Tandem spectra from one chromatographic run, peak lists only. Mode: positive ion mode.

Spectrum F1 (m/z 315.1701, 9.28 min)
Product m/z	Height
114.961	4.1
115.967	1.9
116.973	1.7
153.102	3.9
154.108	54.1
155.111	3.3
170.085	96.5
171.088	6.2
181.086	2.5
186.164	4.6
283.114	1.5
315.170	100.0

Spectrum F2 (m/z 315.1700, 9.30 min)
Product m/z	Height
114.961	2.5
115.967	1.3
116.973	1.1
153.101	2.8
154.108	34.4
170.085	65.1
181.086	1.7
186.164	2.9
216.155	0.8
251.057	0.7
283.112	1.5
315.169	100.0

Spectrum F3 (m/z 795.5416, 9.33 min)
Product m/z	Height
184.072	0.8
795.539	100.0

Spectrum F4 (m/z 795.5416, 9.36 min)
Product m/z	Height
104.106	0.8
184.073	2.4
209.144	0.6
235.152	0.9
656.097	0.6
795.539	100.0

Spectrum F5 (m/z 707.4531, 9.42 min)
Product m/z	Height
91.932	0.5
104.107	1.3
132.102	0.6
160.097	0.9
184.073	1.3
192.122	1.0
378.209	1.7
379.216	0.7
483.306	0.7
558.373	0.6
635.227	2.1
677.237	3.6
678.210	0.7
693.232	3.3
707.451	100.0

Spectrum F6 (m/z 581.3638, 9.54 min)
Product m/z	Height
86.096	2.4
107.085	1.2
117.068	1.1
120.080	2.2
121.064	3.1
121.100	1.6
131.048	1.5
149.095	1.5
163.074	3.4
180.101	3.5
184.072	100.0
185.076	20.4
342.237	1.5
581.369	37.1

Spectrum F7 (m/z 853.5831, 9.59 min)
Product m/z	Height
184.072	3.1
217.035	0.5
253.852	0.5
591.741	0.6
599.726	0.6
853.580	100.0

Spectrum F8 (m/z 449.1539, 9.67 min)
Product m/z	Height
69.069	2.7
81.069	3.6
83.085	3.9
95.085	3.9
97.100	3.6
109.100	5.0
123.116	3.2
135.116	2.9
136.999	7.8
155.009	16.3
193.024	4.8
211.036	4.3
313.272	12.5
321.207	5.1
383.096	4.0
385.113	3.0
403.121	18.5
408.125	12.0
421.132	62.1
426.137	100.0
444.148	55.4
449.153	21.9

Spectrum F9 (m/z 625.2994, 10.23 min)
Product m/z	Height
117.035	1.5
184.072	6.6
185.076	1.5
411.138	1.1
458.206	1.8
465.225	5.0
466.226	2.5
497.342	16.3
508.282	5.9
545.394	2.8
549.277	1.5
551.261	9.1
552.269	42.9
553.268	3.1
565.279	8.5
566.277	1.7
579.294	12.8
580.292	1.8
581.309	55.0
582.313	4.6
593.266	1.8
625.291	100.0

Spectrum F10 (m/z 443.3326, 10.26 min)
Product m/z	Height
97.100	0.6
125.095	1.5
203.126	0.7
443.338	100.0

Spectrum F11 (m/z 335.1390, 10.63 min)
Product m/z	Height
71.083	2.3
71.087	2.3
265.061	100.0
335.138	12.5

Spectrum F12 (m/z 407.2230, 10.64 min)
Product m/z	Height
69.069	4.1
71.085	7.3
89.058	3.9
95.084	3.9
173.095	5.4
237.125	4.5
249.125	3.9
251.141	4.6
263.141	4.2
265.061	15.3
265.158	7.6
266.064	49.4
267.067	46.8
267.136	9.4
281.152	4.9
305.188	4.4
335.141	3.9
336.142	41.2
337.145	100.0
375.290	5.4
389.281	15.4
407.219	73.0

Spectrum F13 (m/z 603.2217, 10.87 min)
Product m/z	Height
93.069	3.7
109.101	4.0
119.086	2.4
121.101	4.9
124.999	5.5
131.085	3.7
133.100	4.7
135.117	3.6
161.096	2.4
163.111	2.6
183.227	2.2
246.991	2.3
250.270	2.3
401.691	2.5
471.214	8.1
472.225	4.3
499.210	100.0
500.215	8.5
543.196	4.4
544.209	17.3
578.828	2.5
603.219	49.8

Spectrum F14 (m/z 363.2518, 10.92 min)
Product m/z	Height
362.069	7.1
363.076	100.0
363.153	10.5
363.264	2.4

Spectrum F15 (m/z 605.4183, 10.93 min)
Product m/z	Height
459.215	4.8
460.219	2.3
485.231	1.9
499.210	1.8
500.215	1.4
504.209	1.0
513.226	2.2
514.231	1.6
517.258	1.4
529.257	1.3
545.252	100.0
546.255	47.5
547.258	8.4
573.246	22.8
574.249	11.0
575.252	2.0

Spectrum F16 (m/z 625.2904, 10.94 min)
Product m/z	Height
461.222	2.7
480.212	2.4
501.211	1.0
515.229	2.1
533.237	1.3
537.275	3.1
545.249	9.2
546.254	10.2
547.257	100.0
561.232	1.0
565.270	3.5
566.273	4.4
573.239	1.1
574.246	1.2
575.252	21.4
579.276	2.2
593.261	5.9
607.278	39.0
625.288	31.6

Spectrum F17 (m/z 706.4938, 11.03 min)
Product m/z	Height
52.943	1.2
90.076	1.1
97.098	1.1
118.927	1.3
124.952	1.1
125.037	1.2
133.061	1.3
137.094	1.4
184.069	2.0
243.080	1.1
267.760	1.1
323.084	1.4
379.824	1.1
439.199	8.7
443.333	2.0
444.093	1.2
453.215	2.2
495.263	100.0
523.296	2.5
551.325	88.5
607.386	32.5

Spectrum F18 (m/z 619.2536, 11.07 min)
Product m/z	Height
473.196	3.9
487.205	1.7
503.245	1.5
531.235	2.6
559.230	9.4
560.238	100.0
575.231	2.5
587.218	1.8
619.250	65.5

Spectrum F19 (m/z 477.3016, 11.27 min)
Product m/z	Height
71.085	6.1
265.062	12.5
266.064	19.4
267.066	15.9
335.138	18.5
336.142	56.3
337.145	66.3
337.850	3.9
405.214	5.4
406.220	40.8
407.223	100.0
414.960	3.2
448.181	13.8
449.223	3.4
453.219	7.5
462.189	33.9
462.237	11.3

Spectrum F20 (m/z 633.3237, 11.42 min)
Product m/z	Height
95.085	0.7
377.192	3.3
453.355	1.3
461.321	1.8
475.337	4.3
489.352	1.4
503.362	0.7
513.372	5.2
514.373	0.7
553.362	0.7
633.322	100.0

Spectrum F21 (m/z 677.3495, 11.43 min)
Product m/z	Height
50.985	0.6
67.953	0.5
67.956	0.6
73.923	0.6
98.863	0.6
262.958	0.6
323.085	4.3
367.279	1.6
421.216	1.5
429.315	11.1
430.311	0.6
466.310	1.0
489.347	1.4
505.345	1.0
509.274	1.7
557.400	3.6
558.404	0.7
677.348	100.0

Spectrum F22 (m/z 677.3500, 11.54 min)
Product m/z	Height
59.897	5.7
60.927	6.5
70.019	6.1
73.895	8.0
110.067	6.7
138.960	7.6
149.996	7.1
279.217	7.9
323.083	39.5
367.277	15.9
374.852	7.4
418.149	7.9
429.317	100.0
489.348	11.9
509.279	20.9
557.401	15.5
562.230	7.2
579.218	11.9
585.199	8.2
594.837	8.3

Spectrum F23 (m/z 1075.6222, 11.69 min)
Product m/z	Height
66.054	7.0
68.087	6.9
84.090	8.6
142.999	7.6
207.250	7.2
239.225	7.1
321.156	12.8
327.074	8.3
328.078	13.7
372.968	7.3
397.152	35.9
398.159	35.4
416.864	8.3
443.323	7.4
467.234	48.0
468.235	77.6
469.235	39.2
537.309	58.2
538.313	100.0
539.317	54.9
559.282	14.5
965.064	11.5

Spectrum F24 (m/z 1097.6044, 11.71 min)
Product m/z	Height
73.936	1.9
87.953	2.3
145.899	2.1
148.964	1.9
277.988	1.9
292.001	2.0
336.142	2.1
436.110	2.0
440.379	1.9
441.653	2.0
448.856	2.0
531.623	2.0
537.286	2.1
559.211	2.5
559.290	58.0
560.294	100.0
561.297	59.8
588.258	2.2
606.499	2.1
629.674	2.4
667.382	2.0
807.982	2.3

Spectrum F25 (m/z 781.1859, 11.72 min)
Product m/z	Height
66.015	3.0
77.981	3.4
89.957	3.2
105.889	3.3
105.955	4.0
179.956	3.5
223.833	3.7
262.137	4.4
340.366	3.7
370.432	4.1
457.394	4.2
464.412	4.3
487.515	4.6
504.017	3.8
549.209	5.8
628.891	3.6
762.751	3.8
781.183	100.0

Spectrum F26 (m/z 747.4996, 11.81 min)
Product m/z	Height
104.106	4.3
132.101	1.8
243.082	1.0
285.241	2.7
385.176	100.0
386.179	4.4
403.186	3.1
426.203	2.2
469.274	16.2
493.275	4.0
495.290	3.1
519.289	8.0
747.494	13.0

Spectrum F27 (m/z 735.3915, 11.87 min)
Product m/z	Height
74.054	1.6
122.124	1.9
196.035	1.8
202.978	1.6
223.109	2.0
255.762	1.7
257.227	1.7
277.270	2.0
278.248	1.7
297.080	1.7
314.003	1.7
323.084	3.1
385.175	2.5
404.466	1.8
429.318	2.9
438.226	1.9
491.499	1.7
503.165	1.7
559.478	2.7
600.943	1.8
615.435	1.7
735.387	100.0

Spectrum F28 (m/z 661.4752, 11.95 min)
Product m/z	Height
81.106	1.6
94.052	1.7
110.011	1.7
186.155	1.7
191.130	1.7
192.967	1.6
233.261	1.6
279.058	1.9
399.306	14.6
405.222	4.2
421.265	28.1
433.265	2.8
435.280	11.8
479.272	36.2
489.354	8.0
544.077	1.6
574.440	3.4
593.368	1.7
622.110	1.6
622.388	1.9
652.649	1.6
661.471	100.0

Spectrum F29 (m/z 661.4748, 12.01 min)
Product m/z	Height
128.031	3.0
192.172	0.8
222.280	1.1
279.060	0.8
334.233	1.9
399.306	6.9
403.255	1.2
405.221	1.7
413.182	3.6
417.271	0.8
421.265	28.1
422.271	1.1
435.280	25.3
436.285	3.3
479.271	16.4
489.353	3.3
528.436	1.1
541.402	1.6
556.431	1.9
574.441	9.9
643.463	3.0
661.467	100.0

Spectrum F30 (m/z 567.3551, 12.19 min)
Product m/z	Height
567.353	100.0

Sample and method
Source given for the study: environmental samples
Mass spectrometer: LTQ Orbitrap Elite
Material: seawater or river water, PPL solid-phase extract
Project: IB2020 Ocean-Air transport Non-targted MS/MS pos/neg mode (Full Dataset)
